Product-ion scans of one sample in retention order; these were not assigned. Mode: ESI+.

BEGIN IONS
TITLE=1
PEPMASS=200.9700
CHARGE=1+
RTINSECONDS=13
84.9599 12
102.9704 2
116.9884 4
134.9990 27
144.9834 3
153.0096 11
162.9940 27
172.9783 13
190.9889 100
191.9898 7
200.9731 22
END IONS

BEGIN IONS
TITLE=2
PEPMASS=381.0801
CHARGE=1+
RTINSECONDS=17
70.9151 2
78.9981 2
84.0811 12
88.8956 2
162.1077 2
171.0838 2
275.0262 3
381.0798 100
END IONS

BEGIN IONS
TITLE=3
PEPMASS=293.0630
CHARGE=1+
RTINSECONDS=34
70.0657 5
84.0809 29
86.0964 8
163.0846 4
293.0629 100
END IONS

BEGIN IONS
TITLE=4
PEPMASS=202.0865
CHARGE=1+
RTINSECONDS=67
113.9635 7
134.1142 6
136.1190 6
146.0603 7
179.0007 27
184.0057 23
202.0865 100
END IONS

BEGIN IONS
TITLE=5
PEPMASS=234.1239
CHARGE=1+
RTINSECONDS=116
156.1384 12
174.1496 34
234.1241 100
END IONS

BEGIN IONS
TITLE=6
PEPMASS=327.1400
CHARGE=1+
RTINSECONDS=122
50.0713 5
80.9611 7
327.1417 100
END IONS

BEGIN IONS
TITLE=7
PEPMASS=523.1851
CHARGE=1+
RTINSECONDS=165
78.9471 4
100.0532 5
107.8813 4
239.0595 48
244.1400 4
257.0698 17
281.0705 19
299.0804 100
350.7066 5
415.1725 5
523.1873 18
END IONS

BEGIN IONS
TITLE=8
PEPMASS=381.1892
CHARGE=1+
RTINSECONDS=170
57.9744 6
84.0810 10
120.0445 27
135.0475 7
187.1441 12
198.1303 7
266.1358 7
381.1878 100
END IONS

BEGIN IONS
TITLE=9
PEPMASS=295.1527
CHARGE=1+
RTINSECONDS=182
84.0809 10
142.0369 6
180.8934 6
277.1423 7
295.1520 100
END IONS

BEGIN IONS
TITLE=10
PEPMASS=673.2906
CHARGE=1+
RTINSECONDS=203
82.9507 3
124.0912 3
163.0610 25
204.0638 12
205.0712 31
227.0557 8
232.7318 3
242.8775 4
285.1595 7
319.1060 6
329.1473 19
338.7689 4
343.1656 40
344.1736 100
345.1766 6
361.1169 46
362.1219 5
369.1096 4
417.9844 3
501.1859 7
641.2620 12
673.2856 13
END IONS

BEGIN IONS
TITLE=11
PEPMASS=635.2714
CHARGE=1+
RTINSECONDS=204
140.0710 38
140.1469 6
148.0758 14
287.1387 32
299.1436 6
305.1504 100
375.7480 9
508.2463 7
571.7081 6
END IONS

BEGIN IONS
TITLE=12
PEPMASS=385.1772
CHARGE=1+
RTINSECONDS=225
73.0585 3
244.8871 3
255.1132 5
385.1783 100
END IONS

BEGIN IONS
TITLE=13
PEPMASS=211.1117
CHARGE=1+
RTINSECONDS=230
146.8608 6
155.0860 30
168.0934 60
169.1014 100
182.1094 33
183.1175 46
196.8105 7
211.1100 87
END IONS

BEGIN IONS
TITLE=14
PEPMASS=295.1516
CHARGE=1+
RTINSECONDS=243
67.0546 9
69.0704 5
71.0860 7
81.0699 8
84.0813 6
93.0698 11
95.0861 9
97.1015 6
107.0854 10
113.0372 6
151.1118 7
161.0425 7
183.0986 6
277.2169 10
295.1518 100
END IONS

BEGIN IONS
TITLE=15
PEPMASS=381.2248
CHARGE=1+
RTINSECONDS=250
69.9344 4
72.0812 10
154.1459 6
266.9085 5
298.7794 6
340.3394 6
363.3004 6
381.2224 100
END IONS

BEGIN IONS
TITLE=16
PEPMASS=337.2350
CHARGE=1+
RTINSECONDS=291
81.0702 2
107.0845 2
113.8649 2
159.1171 2
209.1325 12
211.1466 2
227.1417 8
319.2228 35
326.3598 2
337.2336 100
END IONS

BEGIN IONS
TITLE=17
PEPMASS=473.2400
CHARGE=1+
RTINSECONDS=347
80.9481 100
82.9451 11
177.1638 4
409.3097 5
435.2491 3
437.2628 13
473.2413 6
END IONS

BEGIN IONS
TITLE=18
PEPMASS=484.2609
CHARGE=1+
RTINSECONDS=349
84.9457 3
96.0202 3
116.1233 3
176.1670 3
423.1916 5
484.2606 100
END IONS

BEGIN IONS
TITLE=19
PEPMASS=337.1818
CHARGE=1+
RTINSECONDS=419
72.9376 8
151.0204 10
209.1329 9
263.2000 8
333.1522 10
335.1662 85
337.1822 100
END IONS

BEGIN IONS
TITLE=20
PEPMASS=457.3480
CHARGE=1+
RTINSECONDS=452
115.0370 36
169.1581 6
229.1565 5
267.3201 6
457.3505 100
END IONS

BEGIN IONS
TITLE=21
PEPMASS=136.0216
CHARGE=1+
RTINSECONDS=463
64.0062 2
67.9453 3
87.8639 2
93.0701 3
94.8996 5
107.0855 4
136.0216 100
END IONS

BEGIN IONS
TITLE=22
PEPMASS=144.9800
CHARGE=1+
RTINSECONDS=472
62.9295 18
103.9556 14
120.9647 2
121.9663 100
END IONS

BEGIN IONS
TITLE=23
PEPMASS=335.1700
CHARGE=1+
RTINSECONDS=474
72.9374 5
75.0154 2
90.9479 4
237.0581 3
283.1150 4
331.1371 13
333.1510 27
335.1670 100
END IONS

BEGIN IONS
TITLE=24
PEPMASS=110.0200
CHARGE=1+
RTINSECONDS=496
67.0547 9
69.0450 2
72.9374 13
77.9989 6
87.0042 100
90.9477 7
96.0094 13
END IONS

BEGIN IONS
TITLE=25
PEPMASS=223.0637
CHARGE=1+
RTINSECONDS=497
78.9897 25
164.9198 27
174.8900 22
223.0638 100
END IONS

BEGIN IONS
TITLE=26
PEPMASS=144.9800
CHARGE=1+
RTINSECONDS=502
62.9295 17
103.9557 13
121.9663 100
144.9823 3
END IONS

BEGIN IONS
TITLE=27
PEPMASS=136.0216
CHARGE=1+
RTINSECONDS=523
53.0751 2
63.9605 2
65.9703 2
88.0197 2
94.8998 4
109.0762 12
136.0217 100
END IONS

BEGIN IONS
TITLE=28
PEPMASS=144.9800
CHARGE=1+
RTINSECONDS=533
62.9295 18
103.9557 13
121.9663 100
144.9822 3
END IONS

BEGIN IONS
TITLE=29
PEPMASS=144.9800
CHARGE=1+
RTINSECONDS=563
62.9295 20
103.9557 12
121.9663 100
END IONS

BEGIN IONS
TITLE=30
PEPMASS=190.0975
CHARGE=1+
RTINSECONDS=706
86.0915 2
107.0603 17
108.0560 5
109.0770 2
115.1412 2
148.0868 26
149.0715 6
149.0821 10
149.1074 3
172.0871 13
173.0822 5
190.0959 100
END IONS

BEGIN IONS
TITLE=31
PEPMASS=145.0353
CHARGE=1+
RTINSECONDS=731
62.9295 10
78.9973 2
84.9599 12
97.0079 10
103.9555 6
104.0088 2
121.9664 49
122.0194 100
140.0301 6
END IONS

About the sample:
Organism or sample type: Mus musculus
MS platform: Q Exactive
Study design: Male C57BL/6N mice were immunized with heat-killed Mycobacterium vaccae or vehicle, then kept under normal light:dark cycles or chronic disruption of rhythms, with some exposed to social defeat. Fecal metabolomes were profiled by LC-MS/MS on days -1, 48 and 62 to test effects of immunization and rhythm disruption.
Preparation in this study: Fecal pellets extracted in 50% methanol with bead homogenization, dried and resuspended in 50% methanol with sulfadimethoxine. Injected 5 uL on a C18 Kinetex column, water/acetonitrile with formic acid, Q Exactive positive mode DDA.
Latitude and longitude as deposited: 40.10 N, 107.25 W
Time: day 62
Social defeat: SHC
Setting: normal light:dark cycle
Method: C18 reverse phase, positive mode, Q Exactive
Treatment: vehicle (borate-buffered saline)
Material: feces
Strain: C57BL/6N
Dataset: ONR Primary - Stool
Tags: GNPS, stool, sleep, metabolomics
